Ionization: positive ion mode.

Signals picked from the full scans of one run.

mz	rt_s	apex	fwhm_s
130.967	496	6.6e1	3
186.954	497	4.6e1	4
139.984	498	2.1e1	7
156.969	498	1.7e1	5
228.194	499	6.4e1	9
186.957	499	5.1e1	4
100.505	499	1.7e1	3
110.014	500	2.3e1	5
158.001	501	3.2e1	38
115.963	501	2.3e1	4
275.198	501	1.8e1	6
171.991	501	1.7e1	4
130.968	502	4.6e1	3
130.004	502	1.7e1	6
241.885	503	1.6e1	6
115.966	504	2.0e1	3
102.012	504	1.8e1	13
128.949	505	4.9e1	6
366.149	505	2.4e1	4
295.222	505	2.2e1	5
186.959	505	4.2e1	3
109.099	505	1.9e1	4
111.981	507	2.3e1	11
565.301	507	2.2e1	4
100.509	507	1.7e1	5
299.236	507	3.2e1	3
130.010	507	1.5e1	3
141.959	508	5.7e1	28
130.966	509	5.7e1	36
130.964	510	5.3e1	7
115.965	511	2.0e1	13
130.004	511	1.9e1	4
154.988	512	1.8e1	4
156.975	512	1.5e1	4
128.951	514	5.0e1	10
497.308	515	2.1e1	4
387.177	518	2.7e1	3
139.985	518	2.0e1	8
154.996	519	2.2e1	6
111.980	519	2.5e1	5
169.977	520	1.8e1	7
100.507	521	2.1e1	15
186.956	522	5.4e1	16
111.519	522	1.6e1	10
110.016	523	3.0e1	23
113.963	523	6.6e1	36
111.983	524	1.7e1	4
130.007	525	2.3e1	14
536.325	525	1.8e1	4
241.880	526	1.6e1	5
184.979	529	1.7e1	4
130.008	529	1.7e1	8
230.250	530	2.3e1	5
115.962	531	1.8e1	14
102.014	532	1.5e1	6
141.960	533	5.6e1	7
182.977	533	1.6e1	3
221.152	534	2.7e1	4
333.201	534	2.2e1	4
334.232	534	5.9e1	3
128.948	534	4.8e1	4
293.211	534	2.2e1	5
257.187	535	2.7e1	4
143.954	536	2.0e1	4
139.980	536	1.8e1	5
154.990	537	1.6e1	4
130.005	537	1.5e1	4
169.977	539	1.8e1	18
128.952	539	5.4e1	13
111.983	540	2.2e1	8
139.990	541	1.8e1	5
115.966	541	1.6e1	3
279.230	541	3.6e1	4
158.005	542	2.9e1	7
186.956	543	4.5e1	23
139.985	543	2.2e1	3
100.509	543	1.8e1	8
130.966	545	4.8e1	13
158.001	545	3.3e1	7
488.261	547	4.6e1	5
147.059	547	3.5e1	4
792.385	547	3.1e1	4
811.296	547	2.9e1	4
415.128	547	2.2e1	2
323.040	547	1.5e1	3
425.132	548	8.6e1	5
486.090	548	8.5e1	4
129.050	548	2.9e1	4
127.039	548	2.5e1	4
487.092	548	5.4e1	4
490.217	548	5.0e1	4
147.064	548	4.8e1	5
471.239	549	2.4e1	4
102.090	550	1.7e1	7
419.223	551	3.3e1	3
143.962	551	1.6e1	7
158.002	552	2.6e1	8
102.014	552	1.5e1	5
111.979	552	1.6e1	4
139.987	554	2.3e1	9
171.985	554	1.5e1	4
184.982	555	1.5e1	2
186.955	556	4.1e1	4
130.008	556	1.7e1	8
100.505	557	2.0e1	4
111.517	557	1.9e1	10
130.968	559	3.8e1	3
111.982	561	2.2e1	17
112.960	561	1.6e1	7
141.958	562	5.2e1	23
115.961	562	1.8e1	11
130.966	562	4.6e1	31
275.199	562	1.8e1	4
130.004	563	1.7e1	4
113.965	563	6.2e1	35
139.985	564	2.8e1	7
128.947	565	4.0e1	5
228.267	565	2.1e1	4
288.290	566	3.5e1	4
158.000	567	3.2e1	12
141.961	569	4.9e1	5
316.280	570	4.9e1	2
112.015	572	6.1e1	48
100.507	572	2.3e1	19
139.989	572	2.0e1	6
115.962	574	2.4e1	7
111.519	574	1.7e1	8
130.963	574	3.7e1	5
111.978	574	1.8e1	5
141.956	575	4.2e1	6
113.963	577	5.9e1	58
128.950	577	4.9e1	31
110.017	578	3.3e1	43
139.989	579	2.7e1	3
130.007	580	2.1e1	14
139.980	580	2.0e1	7
158.001	580	3.4e1	14
143.963	580	1.6e1	3
186.955	581	4.1e1	16
194.115	581	3.4e1	4
241.882	581	1.7e1	3
184.983	582	1.7e1	3
111.518	583	2.0e1	12
112.959	583	2.1e1	4
141.962	585	4.9e1	4
158.005	585	3.2e1	4
946.879	586	2.0e1	4
944.096	586	4.7e1	5
944.676	586	2.6e1	5
952.883	586	2.4e1	4
1183.881	586	2.4e1	4
953.276	587	6.2e1	6
1191.612	587	5.2e1	4
1191.351	587	5.2e1	6
953.490	587	5.2e1	6
943.882	587	5.1e1	5
943.478	587	4.2e1	6
953.075	587	3.9e1	4
944.494	587	3.3e1	4
944.279	587	3.0e1	5
947.480	587	2.7e1	4
947.905	587	2.7e1	5
100.508	587	2.4e1	13
1187.636	587	1.6e1	6
1179.361	587	6.5e1	7
1179.113	587	5.5e1	6
953.678	587	3.5e1	4
947.699	587	2.5e1	4
956.894	587	2.0e1	3
953.297	588	4.7e1	6
1190.856	588	2.1e1	4
947.284	588	2.1e1	7
1183.372	588	1.6e1	5
139.988	591	2.8e1	10
110.014	592	2.4e1	5
1179.340	592	1.6e1	5
186.959	596	3.6e1	5
111.516	597	1.8e1	9
158.005	597	2.8e1	8
523.253	597	1.8e1	4
111.982	598	1.8e1	4
387.186	599	5.3e1	4
139.985	599	1.8e1	4
143.957	600	1.8e1	9
115.961	601	2.4e1	4
141.954	602	5.0e1	5
110.017	602	3.3e1	21
182.981	602	1.9e1	4
113.966	603	5.3e1	6
186.955	603	3.1e1	3
523.267	604	1.5e1	4
130.963	605	2.7e1	4
115.965	605	1.8e1	4
157.997	607	2.1e1	5
186.959	607	3.7e1	5
139.983	608	2.3e1	5
186.953	609	4.2e1	10
113.015	609	1.5e1	5
143.959	610	1.9e1	7
111.518	611	2.3e1	25
135.115	611	3.6e1	5
209.193	611	2.0e1	4
271.056	614	2.5e1	5
241.881	614	2.1e1	5
111.982	614	2.0e1	5
141.962	615	4.9e1	12
1032.518	615	5.4e1	7
139.988	615	3.5e1	13
158.002	616	3.8e1	9
337.235	616	7.0e1	4
390.312	617	3.5e1	5
209.190	617	2.4e1	3
135.116	617	4.9e1	5
285.119	619	2.0e1	3
708.406	619	7.4e1	3
1042.486	619	4.7e1	3
722.423	620	8.2e1	2
1375.705	620	5.8e1	4
1043.007	620	5.3e1	3
733.286	620	4.4e1	3
728.291	620	3.9e1	3
730.771	620	3.0e1	4
568.214	620	2.8e1	3
365.646	620	1.9e1	3
570.239	620	1.8e1	2
571.230	620	6.5e1	4
243.207	620	5.7e1	3
1407.636	620	3.8e1	4
615.296	620	2.6e1	4
575.260	620	2.3e1	4
130.007	621	1.7e1	3
115.965	621	2.5e1	23
141.954	622	3.5e1	5
404.335	623	4.9e1	5
429.190	624	2.0e1	4
1033.494	624	1.8e1	2
128.951	625	3.4e1	23
157.999	625	3.0e1	6
110.015	625	2.6e1	10
130.967	626	3.4e1	9
1032.513	626	4.2e1	3
111.982	627	1.8e1	10
516.290	628	4.8e1	5
113.965	628	4.8e1	9
186.955	628	3.6e1	4
336.255	628	2.3e1	4
154.982	629	2.2e1	3
544.766	629	3.2e1	3
286.117	629	1.9e1	4
452.236	630	8.6e1	4
540.296	630	8.2e1	2
412.201	630	6.9e1	2
545.269	630	5.5e1	2
1035.626	630	5.2e1	3
240.100	630	3.7e1	5
184.072	630	2.3e1	3
522.269	630	3.9e1	4
130.964	631	3.0e1	3
186.951	631	2.5e1	4
100.510	631	2.1e1	6
139.985	632	2.4e1	5
111.515	632	1.8e1	5
141.959	632	4.8e1	13
158.962	633	8.5e1	9
139.989	634	2.6e1	13
111.519	634	1.8e1	2
367.639	635	5.7e1	5
692.302	635	1.6e1	3
1044.502	636	8.6e1	3
1370.743	636	8.2e1	3
1375.700	636	8.1e1	3
368.142	636	7.1e1	4
1043.001	636	6.8e1	3
733.286	636	6.5e1	4
702.331	636	5.9e1	5
734.280	636	2.9e1	3
368.637	636	2.8e1	5
731.770	636	2.2e1	4
1068.944	636	1.5e1	4
1069.963	636	1.5e1	4
706.812	636	8.3e1	4
243.208	636	7.3e1	4
516.313	636	6.8e1	3
1354.711	636	5.0e1	3
1407.643	636	4.3e1	4
1377.692	636	4.1e1	3
1271.628	637	4.7e1	2
293.211	637	6.9e1	4
275.206	637	2.8e1	3
577.265	638	8.5e1	4
468.302	638	7.8e1	3
186.962	639	4.0e1	7
111.977	639	1.5e1	8
469.140	641	3.2e1	5
143.959	641	2.2e1	5
241.882	641	2.0e1	5
458.262	641	7.4e1	4
111.515	641	1.8e1	3
158.001	642	2.9e1	8
182.981	643	1.6e1	6
545.264	644	5.0e1	4
1036.624	644	4.1e1	3
277.610	644	2.6e1	4
573.241	644	1.7e1	3
412.200	644	6.9e1	3
617.232	644	5.0e1	4
287.616	644	3.2e1	5
453.245	644	2.7e1	3
104.104	645	1.8e1	5
111.519	646	2.7e1	5
113.963	646	5.5e1	28
115.963	647	2.5e1	7
158.962	648	7.6e1	21
490.290	650	3.0e1	2
128.953	651	3.2e1	13
506.312	651	1.8e1	4
140.990	651	1.6e1	4
143.956	652	2.3e1	3
113.015	652	2.1e1	6
1046.517	652	1.6e1	8
1017.546	652	1.5e1	2
130.963	654	2.9e1	9
115.965	654	2.2e1	4
141.961	655	4.7e1	9
130.966	656	2.8e1	7
111.521	656	2.2e1	11
139.986	657	3.1e1	18
143.960	657	2.1e1	18
141.956	659	5.1e1	9
351.142	659	7.5e1	4
333.131	659	5.9e1	5
606.327	659	5.1e1	3
279.224	659	4.4e1	5
259.204	659	4.4e1	3
335.127	659	2.2e1	6
349.142	659	2.0e1	4
149.129	659	1.5e1	3
595.281	660	6.3e1	5
330.126	660	2.9e1	5
596.268	660	2.7e1	5
135.117	660	2.5e1	4
130.963	660	2.6e1	5
158.959	661	6.2e1	6
1017.520	661	1.9e1	4
320.085	661	1.6e1	4
494.316	663	3.2e1	4
157.999	663	2.3e1	4
139.986	664	2.9e1	9
184.985	664	2.1e1	4
158.962	664	6.6e1	11
110.017	664	3.0e1	51
140.991	665	2.0e1	5
428.873	665	1.8e1	3
113.014	665	1.5e1	9
186.963	666	3.4e1	17
112.517	666	1.8e1	8
130.966	667	2.1e1	8
300.977	668	4.6e1	4
559.673	668	1.8e1	5
413.194	668	1.7e1	5
991.474	668	6.9e1	4
1062.401	668	6.1e1	4
259.207	668	5.6e1	4
533.207	668	4.7e1	4
543.203	668	3.7e1	5
469.118	668	3.5e1	6
563.166	668	3.2e1	2
1033.448	668	2.2e1	4
551.301	668	2.0e1	2
467.116	669	4.3e1	5
247.056	669	3.1e1	3
533.695	669	2.2e1	5
1065.411	669	5.8e1	3
229.046	669	3.4e1	4
518.310	669	1.8e1	3
467.122	670	4.6e1	3
1031.475	670	4.0e1	4
267.158	670	2.1e1	5
158.000	670	2.2e1	9
128.951	671	3.0e1	13
141.959	671	3.2e1	4
130.968	672	1.8e1	3
291.190	673	6.0e1	3
130.963	673	2.1e1	7
955.565	674	7.8e1	3
534.206	674	3.9e1	5
500.264	674	3.4e1	4
531.200	674	1.6e1	3
130.006	674	1.5e1	8
392.181	674	3.8e1	3
1352.726	675	2.6e1	4
1353.067	675	2.2e1	4
997.615	675	6.7e1	4
547.294	676	7.2e1	4
1014.786	676	2.6e1	4
1352.363	676	1.7e1	5
546.783	676	5.9e1	4
807.951	676	4.6e1	3
334.156	676	2.8e1	5
335.160	677	3.9e1	3
